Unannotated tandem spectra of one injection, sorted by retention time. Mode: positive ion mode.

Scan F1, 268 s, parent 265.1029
127.072 ... 5 | 190.045 ... 5 | 205.092 ... 5 | 208.950 ... 10 | 218.954 ... 6 | 246.190 ... 4 | 260.078 ... 6 | 265.103 ... 100

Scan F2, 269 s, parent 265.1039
85.028 ... 7 | 95.049 ... 8 | 128.953 ... 7 | 139.033 ... 10 | 145.053 ... 12 | 156.996 ... 10 | 162.092 ... 7 | 172.951 ... 10 | 173.155 ... 12 | 184.076 ... 10
205.087 ... 8 | 222.157 ... 7 | 238.996 ... 8 | 265.102 ... 100

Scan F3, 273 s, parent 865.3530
124.081 ... 14 | 131.083 ... 14 | 173.079 ... 9 | 233.070 ... 9 | 366.205 ... 11 | 385.087 ... 13 | 386.094 ... 11 | 398.076 ... 9 | 414.177 ... 9 | 430.121 ... 10
535.568 ... 10 | 766.702 ... 12 | 862.393 ... 18 | 865.347 ... 100

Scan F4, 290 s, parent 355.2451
116.958 ... 2 | 133.085 ... 2 | 139.065 ... 2 | 177.164 ... 2 | 195.139 ... 2 | 295.189 ... 2 | 297.137 ... 2 | 303.168 ... 2 | 327.188 ... 2 | 336.203 ... 2
338.283 ... 2 | 342.188 ... 2 | 353.222 ... 3 | 355.244 ... 100

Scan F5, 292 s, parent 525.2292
133.102 ... 11 | 144.094 ... 15 | 145.100 ... 19 | 203.145 ... 27 | 222.148 ... 10 | 241.246 ... 11 | 328.136 ... 12 | 345.166 ... 18 | 347.186 ... 13 | 405.186 ... 41
465.210 ... 31 | 467.221 ... 12 | 506.378 ... 10 | 525.235 ... 100

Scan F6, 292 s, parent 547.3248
81.070 ... 13 | 147.085 ... 11 | 173.104 ... 10 | 240.124 ... 15 | 255.148 ... 59 | 271.139 ... 10 | 348.198 ... 14 | 349.210 ... 10 | 361.216 ... 12 | 421.236 ... 10
422.168 ... 13 | 422.245 ... 100 | 423.253 ... 22 | 547.331 ... 78

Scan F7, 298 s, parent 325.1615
79.052 ... 7 | 98.984 ... 17 | 110.069 ... 8 | 119.087 ... 13 | 123.111 ... 9 | 171.012 ... 11 | 183.179 ... 8 | 205.116 ... 8 | 219.125 ... 8 | 223.138 ... 16
265.140 ... 15 | 266.140 ... 9 | 323.187 ... 15 | 325.159 ... 100

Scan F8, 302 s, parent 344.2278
121.064 ... 100 | 122.068 ... 12 | 135.116 ... 35 | 147.077 ... 17 | 147.121 ... 9 | 149.131 ... 9 | 161.094 ... 27 | 161.130 ... 9 | 163.146 ... 15 | 173.095 ... 12
269.188 ... 38 | 270.191 ... 15 | 297.220 ... 13 | 325.218 ... 20

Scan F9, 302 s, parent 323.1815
81.068 ... 17 | 91.020 ... 15 | 123.115 ... 49 | 173.092 ... 12 | 187.113 ... 19 | 189.162 ... 13 | 203.122 ... 13 | 220.121 ... 12 | 243.153 ... 33 | 263.157 ... 12
265.129 ... 18 | 305.223 ... 19 | 307.218 ... 15 | 323.179 ... 100

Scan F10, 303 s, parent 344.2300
121.064 ... 100 | 135.081 ... 9 | 135.116 ... 28 | 136.118 ... 8 | 147.081 ... 14 | 161.094 ... 10 | 163.146 ... 14 | 173.096 ... 9 | 269.189 ... 52 | 270.192 ... 13
297.219 ... 26 | 307.204 ... 11 | 325.215 ... 30 | 344.231 ... 11

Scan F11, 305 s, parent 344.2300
107.086 ... 5 | 121.064 ... 100 | 122.067 ... 6 | 135.080 ... 16 | 135.115 ... 23 | 147.078 ... 15 | 161.095 ... 20 | 163.145 ... 6 | 173.096 ... 16 | 269.188 ... 36
270.195 ... 7 | 297.219 ... 18 | 307.199 ... 7 | 325.213 ... 17

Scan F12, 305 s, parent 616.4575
212.912 ... 59 | 243.940 ... 70 | 245.936 ... 91 | 246.921 ... 55 | 267.944 ... 72 | 269.936 ... 54 | 287.945 ... 97 | 311.947 ... 81 | 329.956 ... 52 | 351.959 ... 50
393.970 ... 68 | 475.986 ... 52 | 477.990 ... 60 | 540.001 ... 100

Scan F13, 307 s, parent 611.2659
105.068 ... 11 | 149.023 ... 15 | 166.089 ... 10 | 176.113 ... 12 | 193.051 ... 14 | 229.154 ... 13 | 238.093 ... 14 | 339.693 ... 11 | 343.134 ... 10 | 384.958 ... 12
431.194 ... 12 | 491.229 ... 17 | 551.248 ... 21 | 611.271 ... 100

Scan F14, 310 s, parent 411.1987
83.010 ... 7 | 107.085 ... 15 | 115.966 ... 9 | 149.129 ... 16 | 259.008 ... 7 | 333.164 ... 7 | 349.207 ... 9 | 351.179 ... 32 | 352.176 ... 12 | 391.141 ... 9
405.153 ... 9 | 409.173 ... 10 | 409.228 ... 12 | 411.202 ... 100

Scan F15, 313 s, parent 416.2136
81.032 ... 2 | 91.055 ... 3 | 107.085 ... 4 | 119.085 ... 100 | 120.088 ... 16 | 133.063 ... 5 | 135.080 ... 20 | 136.081 ... 3 | 145.106 ... 2 | 341.204 ... 2
357.139 ... 2 | 373.129 ... 2 | 391.143 ... 4 | 409.156 ... 4

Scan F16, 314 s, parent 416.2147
91.053 ... 2 | 107.082 ... 1 | 119.084 ... 100 | 120.087 ... 11 | 121.091 ... 1 | 129.053 ... 3 | 133.065 ... 1 | 135.079 ... 16 | 136.083 ... 2 | 281.137 ... 3
389.183 ... 1 | 391.144 ... 2 | 409.161 ... 2 | 416.217 ... 4

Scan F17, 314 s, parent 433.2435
91.036 ... 5 | 107.088 ... 11 | 119.085 ... 100 | 120.088 ... 12 | 135.080 ... 66 | 147.065 ... 6 | 281.138 ... 13 | 282.139 ... 5 | 387.152 ... 5 | 407.123 ... 5
415.213 ... 50 | 416.225 ... 16 | 423.171 ... 12 | 428.174 ... 5

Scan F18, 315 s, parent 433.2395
107.083 ... 6 | 119.084 ... 100 | 120.089 ... 7 | 129.052 ... 4 | 135.080 ... 28 | 147.064 ... 8 | 157.098 ... 6 | 277.111 ... 5 | 281.138 ... 15 | 387.159 ... 6
405.157 ... 7 | 415.210 ... 36 | 416.212 ... 7 | 423.173 ... 8

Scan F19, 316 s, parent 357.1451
91.051 ... 7 | 97.106 ... 9 | 117.069 ... 9 | 133.093 ... 7 | 151.017 ... 7 | 164.148 ... 8 | 165.068 ... 8 | 216.999 ... 8 | 237.112 ... 7 | 241.052 ... 7
319.208 ... 11 | 321.202 ... 8 | 332.196 ... 9 | 357.149 ... 100

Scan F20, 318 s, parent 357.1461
121.063 ... 6 | 121.101 ... 8 | 134.100 ... 8 | 137.095 ... 7 | 195.075 ... 7 | 245.215 ... 7 | 298.822 ... 9 | 314.195 ... 10 | 333.180 ... 9 | 350.244 ... 7
355.122 ... 7 | 355.215 ... 6 | 355.257 ... 5 | 357.148 ... 100

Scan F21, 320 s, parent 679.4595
253.199 ... 3 | 267.220 ... 2 | 276.994 ... 2 | 288.252 ... 2 | 309.151 ... 2 | 335.163 ... 3 | 357.144 ... 2 | 369.150 ... 2 | 369.238 ... 2 | 377.663 ... 2
491.301 ... 2 | 659.520 ... 2 | 677.284 ... 2 | 679.465 ... 100

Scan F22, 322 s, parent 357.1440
81.070 ... 6 | 91.052 ... 6 | 95.074 ... 7 | 177.123 ... 7 | 205.109 ... 7 | 237.187 ... 4 | 295.232 ... 4 | 297.221 ... 4 | 313.291 ... 4 | 314.178 ... 9
315.185 ... 8 | 332.191 ... 9 | 355.248 ... 5 | 357.149 ... 100

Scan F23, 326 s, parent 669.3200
133.084 ... 10 | 177.109 ... 6 | 357.147 ... 100 | 358.144 ... 22 | 359.147 ... 6 | 360.145 ... 6 | 435.269 ... 7 | 458.215 ... 7 | 481.386 ... 10 | 500.370 ... 5
579.301 ... 6 | 626.816 ... 6 | 666.725 ... 6 | 669.317 ... 12

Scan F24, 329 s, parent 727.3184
131.082 ... 16 | 133.085 ... 9 | 169.100 ... 10 | 199.139 ... 9 | 425.228 ... 10 | 547.239 ... 9 | 595.343 ... 9 | 606.304 ... 16 | 607.275 ... 16 | 667.299 ... 31
668.321 ... 12 | 686.950 ... 9 | 725.339 ... 45 | 727.316 ... 100

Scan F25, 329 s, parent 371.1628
81.033 ... 6 | 119.079 ... 6 | 134.995 ... 6 | 159.039 ... 8 | 165.160 ... 6 | 233.153 ... 6 | 269.254 ... 6 | 298.005 ... 12 | 313.945 ... 7 | 325.251 ... 7
328.143 ... 6 | 329.198 ... 7 | 346.225 ... 6 | 371.163 ... 100

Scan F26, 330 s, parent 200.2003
131.299 ... 4 | 200.202 ... 100

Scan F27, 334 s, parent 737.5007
89.053 ... 8 | 119.083 ... 13 | 133.090 ... 20 | 146.094 ... 11 | 199.136 ... 14 | 297.187 ... 12 | 371.157 ... 8 | 389.180 ... 8 | 407.145 ... 11 | 496.278 ... 8
644.907 ... 9 | 679.301 ... 9 | 680.999 ... 9 | 737.507 ... 100

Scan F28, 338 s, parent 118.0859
100.114 ... 5 | 118.085 ... 100

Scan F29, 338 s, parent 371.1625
83.009 ... 7 | 109.103 ... 10 | 121.063 ... 11 | 130.085 ... 7 | 133.108 ... 7 | 172.081 ... 8 | 193.963 ... 8 | 198.024 ... 8 | 199.084 ... 9 | 201.125 ... 8
221.106 ... 11 | 243.161 ... 8 | 369.243 ... 12 | 371.161 ... 100

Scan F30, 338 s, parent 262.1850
101.056 ... 9 | 117.054 ... 5 | 132.039 ... 6 | 172.075 ... 15 | 188.104 ... 13 | 189.121 ... 6 | 214.121 ... 6 | 215.123 ... 5 | 229.148 ... 39 | 230.137 ... 7
244.169 ... 100 | 245.173 ... 9 | 245.239 ... 5

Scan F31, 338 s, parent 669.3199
197.134 ... 13 | 358.887 ... 12 | 369.198 ... 16 | 429.224 ... 14 | 430.222 ... 13 | 489.237 ... 18 | 549.270 ... 14 | 554.295 ... 11 | 609.289 ... 27 | 610.292 ... 21
611.288 ... 12 | 634.383 ... 13 | 667.315 ... 28 | 669.315 ... 100

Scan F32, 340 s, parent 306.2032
98.982 ... 9 | 119.070 ... 5 | 145.875 ... 6 | 151.103 ... 8 | 155.102 ... 5 | 156.094 ... 6 | 167.080 ... 6 | 171.066 ... 6 | 188.102 ... 10 | 229.146 ... 36
244.167 ... 100 | 245.172 ... 10 | 267.174 ... 6 | 291.249 ... 5

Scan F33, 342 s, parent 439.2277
147.099 ... 9 | 177.162 ... 23 | 195.176 ... 9 | 197.026 ... 9 | 227.199 ... 10 | 232.140 ... 8 | 319.194 ... 12 | 377.228 ... 21 | 378.194 ... 9 | 380.213 ... 13
423.377 ... 9 | 437.194 ... 11 | 437.248 ... 56 | 439.225 ... 100

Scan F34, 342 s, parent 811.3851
141.073 ... 55 | 385.178 ... 64 | 389.215 ... 52 | 419.176 ... 47 | 422.214 ... 79 | 691.324 ... 77 | 692.341 ... 83 | 722.960 ... 61 | 726.411 ... 48 | 751.333 ... 71
752.357 ... 100 | 753.354 ... 88 | 777.509 ... 57 | 809.204 ... 56

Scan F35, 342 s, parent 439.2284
98.988 ... 7 | 107.086 ... 8 | 161.138 ... 7 | 177.159 ... 11 | 203.133 ... 9 | 258.212 ... 7 | 259.162 ... 15 | 319.183 ... 25 | 352.243 ... 6 | 377.197 ... 14
379.209 ... 20 | 380.242 ... 8 | 437.254 ... 37 | 439.233 ... 100

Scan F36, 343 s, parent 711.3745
89.055 ... 9 | 159.123 ... 9 | 302.705 ... 8 | 309.195 ... 9 | 339.253 ... 8 | 371.162 ... 100 | 372.163 ... 14 | 385.173 ... 52 | 386.174 ... 20 | 549.112 ... 10
605.374 ... 8 | 650.330 ... 8 | 709.357 ... 13 | 709.837 ... 9

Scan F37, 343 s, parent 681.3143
89.057 ... 87 | 183.119 ... 53 | 196.126 ... 50 | 201.802 ... 57 | 254.154 ... 46 | 341.209 ... 54 | 344.237 ... 61 | 357.220 ... 74 | 360.225 ... 47 | 371.163 ... 100
501.247 ... 71 | 621.288 ... 83 | 639.912 ... 50 | 679.427 ... 84

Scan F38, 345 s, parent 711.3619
117.091 ... 13 | 124.082 ... 8 | 131.071 ... 10 | 133.088 ... 6 | 175.132 ... 7 | 212.132 ... 7 | 352.986 ... 9 | 371.163 ... 100 | 385.176 ... 52 | 386.198 ... 12
469.252 ... 11 | 597.295 ... 7 | 709.350 ... 7 | 711.370 ... 11

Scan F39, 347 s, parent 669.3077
133.086 ... 8 | 185.026 ... 8 | 227.178 ... 30 | 309.184 ... 6 | 345.207 ... 9 | 359.223 ... 9 | 429.236 ... 7 | 487.268 ... 7 | 489.251 ... 11 | 549.270 ... 16
609.295 ... 21 | 610.294 ... 19 | 667.339 ... 28 | 669.313 ... 100

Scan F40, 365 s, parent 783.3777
133.086 ... 14 | 144.079 ... 12 | 483.271 ... 13 | 543.299 ... 21 | 661.380 ... 12 | 663.338 ... 36 | 664.343 ... 12 | 667.404 ... 18 | 721.373 ... 20 | 722.376 ... 12
723.355 ... 39 | 780.390 ... 14 | 781.414 ... 46 | 783.382 ... 100

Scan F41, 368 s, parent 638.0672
89.058 ... 100 | 124.077 ... 37 | 133.085 ... 100 | 146.098 ... 27 | 177.113 ... 52 | 221.136 ... 33 | 232.133 ... 34 | 247.204 ... 27 | 311.704 ... 32 | 451.227 ... 29
632.398 ... 25 | 635.921 ... 26 | 636.074 ... 29 | 636.398 ... 43

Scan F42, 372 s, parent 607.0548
85.099 ... 33 | 89.059 ... 95 | 133.085 ... 100 | 144.077 ... 21 | 166.091 ... 16 | 177.111 ... 58 | 188.102 ... 20 | 221.137 ... 27 | 247.206 ... 28 | 254.143 ... 17
291.228 ... 27 | 333.216 ... 17 | 451.231 ... 20 | 607.061 ... 31

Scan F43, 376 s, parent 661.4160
80.053 ... 14 | 89.059 ... 53 | 121.064 ... 16 | 133.085 ... 50 | 177.112 ... 41 | 221.137 ... 17 | 243.149 ... 12 | 247.204 ... 20 | 291.232 ... 22 | 407.203 ... 12
650.408 ... 21 | 650.907 ... 13 | 658.918 ... 100 | 659.421 ... 81

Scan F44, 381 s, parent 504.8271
85.100 ... 67 | 89.058 ... 74 | 121.063 ... 100 | 127.147 ... 77 | 133.085 ... 98 | 165.091 ... 42 | 177.111 ... 56 | 232.131 ... 63 | 247.204 ... 53 | 291.232 ... 34
311.203 ... 36 | 433.241 ... 62 | 496.314 ... 54 | 496.811 ... 57

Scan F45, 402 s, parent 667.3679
89.058 ... 7 | 177.115 ... 10 | 321.244 ... 5 | 325.269 ... 5 | 427.277 ... 4 | 545.343 ... 5 | 547.322 ... 14 | 605.376 ... 9 | 607.340 ... 26 | 631.399 ... 5
664.462 ... 7 | 665.389 ... 25 | 665.434 ... 11 | 667.369 ... 100

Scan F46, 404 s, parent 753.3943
190.167 ... 7 | 513.320 ... 9 | 573.340 ... 17 | 633.370 ... 21 | 634.367 ... 9 | 691.404 ... 11 | 693.388 ... 32 | 694.375 ... 11 | 749.401 ... 6 | 750.097 ... 7
750.506 ... 8 | 751.430 ... 32 | 751.518 ... 27 | 753.403 ... 100

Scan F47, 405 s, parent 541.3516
87.041 ... 13 | 89.060 ... 18 | 133.085 ... 27 | 168.103 ... 10 | 177.110 ... 18 | 210.113 ... 10 | 232.130 ... 9 | 254.142 ... 13 | 309.182 ... 9 | 530.370 ... 12
530.855 ... 14 | 538.868 ... 21 | 539.371 ... 12 | 541.344 ... 100

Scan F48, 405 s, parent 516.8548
89.059 ... 100 | 133.085 ... 32 | 166.090 ... 41 | 177.110 ... 33 | 254.137 ... 48 | 276.159 ... 33 | 415.258 ... 29 | 417.243 ... 82 | 508.351 ... 35 | 508.842 ... 56
514.310 ... 31 | 514.378 ... 30 | 515.332 ... 41 | 516.860 ... 92

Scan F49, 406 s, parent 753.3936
247.204 ... 6 | 453.301 ... 10 | 513.330 ... 11 | 571.368 ... 9 | 573.342 ... 12 | 633.360 ... 11 | 634.364 ... 7 | 693.385 ... 34 | 694.388 ... 7 | 750.506 ... 7
750.534 ... 7 | 751.418 ... 18 | 751.523 ... 25 | 753.404 ... 100

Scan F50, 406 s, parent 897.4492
145.098 ... 8 | 187.145 ... 7 | 237.174 ... 7 | 597.326 ... 14 | 657.357 ... 11 | 715.399 ... 10 | 777.407 ... 12 | 835.442 ... 11 | 836.433 ... 9 | 837.432 ... 15
838.430 ... 8 | 895.470 ... 46 | 895.597 ... 13 | 897.451 ... 100

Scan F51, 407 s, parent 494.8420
89.058 ... 56 | 133.087 ... 62 | 166.092 ... 26 | 177.110 ... 52 | 210.121 ... 23 | 221.138 ... 25 | 232.130 ... 42 | 375.250 ... 37 | 395.227 ... 53 | 435.270 ... 60
486.331 ... 63 | 486.826 ... 25 | 493.315 ... 100 | 494.840 ... 52

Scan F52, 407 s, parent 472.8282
89.059 ... 69 | 113.134 ... 39 | 117.090 ... 27 | 133.084 ... 100 | 177.110 ... 49 | 233.234 ... 34 | 266.167 ... 28 | 293.245 ... 30 | 373.216 ... 75 | 419.230 ... 27
462.347 ... 30 | 464.314 ... 31 | 464.810 ... 31 | 472.834 ... 26

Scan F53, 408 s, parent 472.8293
89.059 ... 100 | 133.084 ... 79 | 177.112 ... 76 | 188.102 ... 75 | 210.115 ... 50 | 232.129 ... 41 | 233.224 ... 32 | 251.045 ... 31 | 293.247 ... 35 | 373.213 ... 55
373.715 ... 56 | 419.228 ... 34 | 464.319 ... 94 | 465.317 ... 39

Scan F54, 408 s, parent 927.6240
133.086 ... 6 | 625.370 ... 6 | 683.414 ... 4 | 685.391 ... 4 | 686.443 ... 4 | 804.438 ... 4 | 805.423 ... 4 | 865.456 ... 11 | 923.502 ... 7 | 923.658 ... 8
924.498 ... 6 | 924.681 ... 5 | 925.482 ... 44 | 927.622 ... 100

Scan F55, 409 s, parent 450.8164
87.045 ... 41 | 89.058 ... 100 | 99.115 ... 37 | 133.084 ... 86 | 155.096 ... 29 | 177.112 ... 46 | 188.100 ... 70 | 265.156 ... 29 | 329.178 ... 35 | 351.202 ... 84
421.241 ... 32 | 440.329 ... 37 | 442.309 ... 31 | 449.278 ... 28

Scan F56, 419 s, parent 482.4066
85.099 ... 11 | 89.058 ... 22 | 133.085 ... 29 | 141.163 ... 5 | 177.111 ... 8 | 178.114 ... 8 | 239.146 ... 6 | 271.263 ... 11 | 283.177 ... 17 | 284.177 ... 8
315.282 ... 6 | 465.377 ... 100 | 466.381 ... 30 | 482.400 ... 28

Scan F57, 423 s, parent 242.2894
85.100 ... 100 | 97.065 ... 17 | 100.106 ... 24 | 155.975 ... 18

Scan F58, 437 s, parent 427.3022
120.081 ... 8 | 123.082 ... 2 | 138.062 ... 2 | 149.059 ... 4 | 149.130 ... 2 | 166.084 ... 18 | 167.088 ... 2 | 197.153 ... 3 | 289.195 ... 3 | 311.312 ... 2
324.323 ... 2 | 385.184 ... 2 | 409.209 ... 2 | 427.303 ... 100

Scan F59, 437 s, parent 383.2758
128.093 ... 8 | 245.158 ... 7 | 327.124 ... 8 | 355.217 ... 8 | 367.262 ... 7 | 380.884 ... 8 | 381.333 ... 16 | 383.278 ... 100

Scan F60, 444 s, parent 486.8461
85.099 ... 31 | 89.058 ... 100 | 133.083 ... 21 | 135.099 ... 20 | 188.105 ... 25 | 199.126 ... 33 | 210.117 ... 35 | 265.162 ... 34 | 283.266 ... 33 | 320.687 ... 19
373.207 ... 39 | 478.325 ... 25 | 478.837 ... 21 | 479.331 ... 34

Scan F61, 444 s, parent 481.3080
89.057 ... 17 | 133.087 ... 11 | 151.144 ... 9 | 177.110 ... 32 | 199.126 ... 9 | 210.117 ... 9 | 239.253 ... 9 | 265.162 ... 10 | 283.175 ... 8 | 283.263 ... 100
284.269 ... 13 | 365.729 ... 8 | 479.330 ... 16 | 481.310 ... 93

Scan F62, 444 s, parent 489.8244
85.100 ... 9 | 89.060 ... 20 | 127.151 ... 9 | 133.085 ... 23 | 144.076 ... 15 | 155.103 ... 10 | 177.112 ... 29 | 199.128 ... 15 | 232.133 ... 12 | 283.265 ... 11
405.812 ... 9 | 478.832 ... 11 | 487.859 ... 9 | 489.822 ... 100

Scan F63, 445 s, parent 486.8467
89.059 ... 98 | 133.083 ... 29 | 166.089 ... 29 | 177.111 ... 73 | 199.125 ... 49 | 372.229 ... 19 | 373.210 ... 85 | 373.716 ... 100 | 377.208 ... 19 | 465.380 ... 26
475.849 ... 44 | 478.328 ... 47 | 484.476 ... 20 | 486.851 ... 35

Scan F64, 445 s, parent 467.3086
89.058 ... 30 | 133.085 ... 27 | 146.093 ... 8 | 155.185 ... 9 | 177.112 ... 20 | 183.218 ... 9 | 227.202 ... 9 | 239.159 ... 9 | 240.151 ... 17 | 283.227 ... 9
283.262 ... 15 | 351.702 ... 9 | 465.334 ... 13 | 467.309 ... 100

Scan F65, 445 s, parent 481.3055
89.062 ... 34 | 133.085 ... 17 | 159.103 ... 9 | 177.109 ... 25 | 206.135 ... 20 | 221.137 ... 11 | 281.050 ... 12 | 283.226 ... 14 | 283.266 ... 100 | 284.264 ... 9
373.717 ... 11 | 478.853 ... 13 | 479.331 ... 21 | 481.304 ... 100

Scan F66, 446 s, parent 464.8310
85.102 ... 53 | 89.057 ... 100 | 154.023 ... 35 | 177.109 ... 47 | 199.123 ... 74 | 209.195 ... 43 | 232.126 ... 34 | 254.150 ... 65 | 323.171 ... 35 | 340.220 ... 39
351.192 ... 68 | 351.698 ... 36 | 371.223 ... 58 | 442.279 ... 43

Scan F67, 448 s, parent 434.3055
98.984 ... 100 | 123.045 ... 9 | 126.133 ... 9 | 144.076 ... 9 | 196.972 ... 9 | 197.013 ... 11 | 201.165 ... 8 | 235.241 ... 8 | 247.008 ... 9 | 283.267 ... 14
297.235 ... 8 | 299.239 ... 11 | 355.290 ... 13 | 377.263 ... 18

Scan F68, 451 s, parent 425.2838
133.077 ... 10 | 191.136 ... 9 | 245.155 ... 7 | 265.161 ... 7 | 324.320 ... 5 | 346.822 ... 5 | 367.288 ... 5 | 381.339 ... 4 | 385.998 ... 4 | 408.385 ... 3
410.714 ... 4 | 423.284 ... 5 | 423.775 ... 9 | 425.288 ... 100

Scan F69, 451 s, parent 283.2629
81.069 ... 5 | 83.049 ... 4 | 88.076 ... 5 | 125.091 ... 5 | 157.105 ... 7 | 174.019 ... 4 | 207.214 ... 4 | 226.217 ... 6 | 242.279 ... 7 | 248.239 ... 4
265.015 ... 4 | 283.260 ... 100

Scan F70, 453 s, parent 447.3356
147.120 ... 7 | 163.095 ... 7 | 183.164 ... 18 | 203.104 ... 10 | 281.246 ... 7 | 283.211 ... 7 | 283.234 ... 7 | 283.263 ... 100 | 284.268 ... 13 | 285.269 ... 14
384.855 ... 7 | 391.751 ... 10 | 445.244 ... 9 | 445.302 ... 11

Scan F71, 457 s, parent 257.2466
75.041 ... 7 | 97.100 ... 7 | 101.057 ... 7 | 104.075 ... 6 | 109.101 ... 8 | 135.114 ... 8 | 145.122 ... 7 | 147.094 ... 6 | 159.140 ... 6 | 223.127 ... 8
233.204 ... 7 | 239.158 ... 6 | 240.228 ... 6 | 257.249 ... 100

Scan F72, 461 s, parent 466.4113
81.072 ... 8 | 89.058 ... 41 | 90.061 ... 9 | 95.051 ... 10 | 133.085 ... 38 | 148.103 ... 9 | 177.165 ... 8 | 230.106 ... 11 | 239.152 ... 17 | 343.318 ... 10
405.306 ... 21 | 449.383 ... 100 | 450.388 ... 49 | 466.405 ... 8

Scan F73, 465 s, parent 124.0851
123.090 ... 13 | 124.016 ... 4 | 124.040 ... 8 | 124.085 ... 100

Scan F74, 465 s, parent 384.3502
86.092 ... 7 | 87.041 ... 9 | 111.117 ... 7 | 121.102 ... 13 | 125.100 ... 10 | 135.118 ... 25 | 264.273 ... 7 | 321.313 ... 11 | 322.320 ... 10 | 338.266 ... 7
338.341 ... 100 | 339.337 ... 11 | 366.268 ... 8 | 382.441 ... 9

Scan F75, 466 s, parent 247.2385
85.987 ... 13 | 107.968 ... 5 | 124.086 ... 100 | 125.089 ... 29 | 148.084 ... 4 | 189.117 ... 7 | 206.137 ... 9 | 229.083 ... 9

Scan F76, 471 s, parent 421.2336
108.040 ... 10 | 133.085 ... 6 | 173.129 ... 11 | 271.202 ... 9 | 278.101 ... 9 | 295.130 ... 7 | 303.200 ... 8 | 305.813 ... 7 | 306.163 ... 7 | 319.260 ... 6
321.115 ... 8 | 321.145 ... 7 | 363.211 ... 8 | 421.237 ... 100

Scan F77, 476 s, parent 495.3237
89.058 ... 16 | 98.982 ... 11 | 133.084 ... 16 | 155.097 ... 7 | 175.096 ... 4 | 177.110 ... 12 | 221.135 ... 6 | 268.271 ... 7 | 309.189 ... 6 | 311.293 ... 59
312.295 ... 27 | 397.253 ... 5 | 493.222 ... 5 | 495.324 ... 100

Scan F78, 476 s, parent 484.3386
133.088 ... 25 | 155.097 ... 16 | 223.165 ... 12 | 229.040 ... 11 | 233.176 ... 12 | 236.101 ... 15 | 311.293 ... 100 | 351.192 ... 15 | 389.257 ... 11 | 421.238 ... 13
422.247 ... 12 | 475.876 ... 18 | 481.352 ... 20 | 482.351 ... 13

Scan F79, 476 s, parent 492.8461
89.055 ... 18 | 133.085 ... 11 | 157.127 ... 12 | 175.131 ... 9 | 282.229 ... 10 | 283.164 ... 11 | 284.270 ... 8 | 311.129 ... 8 | 311.293 ... 100 | 312.297 ... 11
354.828 ... 8 | 382.060 ... 10 | 435.355 ... 11 | 484.342 ... 11

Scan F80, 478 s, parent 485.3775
81.031 ... 4 | 85.103 ... 4 | 111.117 ... 7 | 115.111 ... 6 | 210.117 ... 4 | 239.108 ... 7 | 241.152 ... 4 | 267.275 ... 5 | 311.294 ... 30 | 313.314 ... 10
358.267 ... 4 | 482.552 ... 5 | 483.320 ... 10 | 485.381 ... 100

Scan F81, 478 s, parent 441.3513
83.084 ... 7 | 87.039 ... 6 | 89.059 ... 8 | 183.044 ... 6 | 265.799 ... 7 | 311.292 ... 9 | 369.316 ... 5 | 403.249 ... 6 | 423.167 ... 8 | 425.256 ... 5
436.104 ... 8 | 439.250 ... 11 | 439.505 ... 12 | 441.356 ... 100

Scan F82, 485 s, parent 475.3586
80.055 ... 3 | 98.983 ... 11 | 103.035 ... 3 | 117.091 ... 3 | 133.084 ... 5 | 153.129 ... 3 | 163.092 ... 4 | 185.120 ... 3 | 232.117 ... 3 | 283.267 ... 6
311.296 ... 100 | 312.297 ... 29 | 473.257 ... 3 | 473.325 ... 11

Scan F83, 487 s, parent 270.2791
84.081 ... 4 | 99.115 ... 8 | 112.110 ... 6 | 127.147 ... 8 | 135.105 ... 5 | 167.069 ... 5 | 189.112 ... 8 | 228.223 ... 4 | 270.276 ... 100

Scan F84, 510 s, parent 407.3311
98.983 ... 100 | 99.118 ... 9 | 107.081 ... 9 | 149.136 ... 21 | 151.075 ... 10 | 193.118 ... 8 | 218.132 ... 8 | 245.077 ... 8 | 255.215 ... 10 | 336.046 ... 10
349.190 ... 8 | 405.223 ... 11 | 405.312 ... 20 | 407.334 ... 61

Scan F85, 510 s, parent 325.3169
85.102 ... 8 | 95.083 ... 6 | 137.097 ... 6 | 146.913 ... 5 | 150.054 ... 4 | 241.855 ... 4 | 266.280 ... 6 | 270.773 ... 4 | 284.293 ... 100 | 285.294 ... 26
286.278 ... 4 | 289.225 ... 3 | 323.241 ... 4 | 325.313 ... 6

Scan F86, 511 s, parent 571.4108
81.030 ... 5 | 86.062 ... 5 | 115.074 ... 5 | 115.111 ... 8 | 117.089 ... 6 | 173.151 ... 10 | 214.160 ... 10 | 231.197 ... 4 | 233.175 ... 8 | 272.193 ... 5
276.116 ... 6 | 569.315 ... 5 | 569.403 ... 100 | 571.411 ... 10

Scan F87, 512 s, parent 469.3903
111.114 ... 3 | 213.010 ... 2 | 243.251 ... 3 | 255.088 ... 3 | 285.798 ... 2 | 319.211 ... 3 | 336.205 ... 3 | 423.398 ... 2 | 466.328 ... 3 | 466.537 ... 10
467.254 ... 11 | 467.335 ... 27 | 467.536 ... 17 | 469.387 ... 100

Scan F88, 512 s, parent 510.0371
89.058 ... 52 | 108.085 ... 45 | 117.093 ... 100 | 146.110 ... 81 | 175.131 ... 83 | 176.134 ... 44 | 251.181 ... 55 | 256.268 ... 58 | 260.253 ... 45 | 267.091 ... 45
287.187 ... 58 | 400.034 ... 45 | 491.422 ... 50 | 492.549 ... 50

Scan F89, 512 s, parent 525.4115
81.032 ... 69 | 117.088 ... 97 | 156.177 ... 71 | 163.145 ... 71 | 189.151 ... 94 | 233.222 ... 77 | 260.156 ... 66 | 311.033 ... 71 | 443.342 ... 94 | 466.406 ... 83
477.839 ... 100 | 509.470 ... 91 | 523.512 ... 83 | 523.713 ... 74

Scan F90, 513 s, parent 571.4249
81.030 ... 8 | 86.058 ... 10 | 87.044 ... 5 | 115.112 ... 17 | 117.087 ... 5 | 173.151 ... 6 | 174.157 ... 4 | 185.135 ... 9 | 214.155 ... 14 | 255.152 ... 5
330.241 ... 4 | 463.358 ... 3 | 568.565 ... 6 | 569.398 ... 100

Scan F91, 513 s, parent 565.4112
86.060 ... 14 | 117.085 ... 14 | 145.105 ... 18 | 173.159 ... 17 | 175.133 ... 16 | 177.109 ... 11 | 186.107 ... 10 | 275.106 ... 17 | 282.282 ... 25 | 310.315 ... 26
311.297 ... 18 | 393.258 ... 11 | 563.379 ... 11 | 565.408 ... 100

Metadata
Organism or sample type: Homo sapiens
Instrument: maXis
Study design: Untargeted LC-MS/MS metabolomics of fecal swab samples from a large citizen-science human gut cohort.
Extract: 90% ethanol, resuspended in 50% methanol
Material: feces
Clinical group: healthy
Study: AmericanGut3K dataset
Accession: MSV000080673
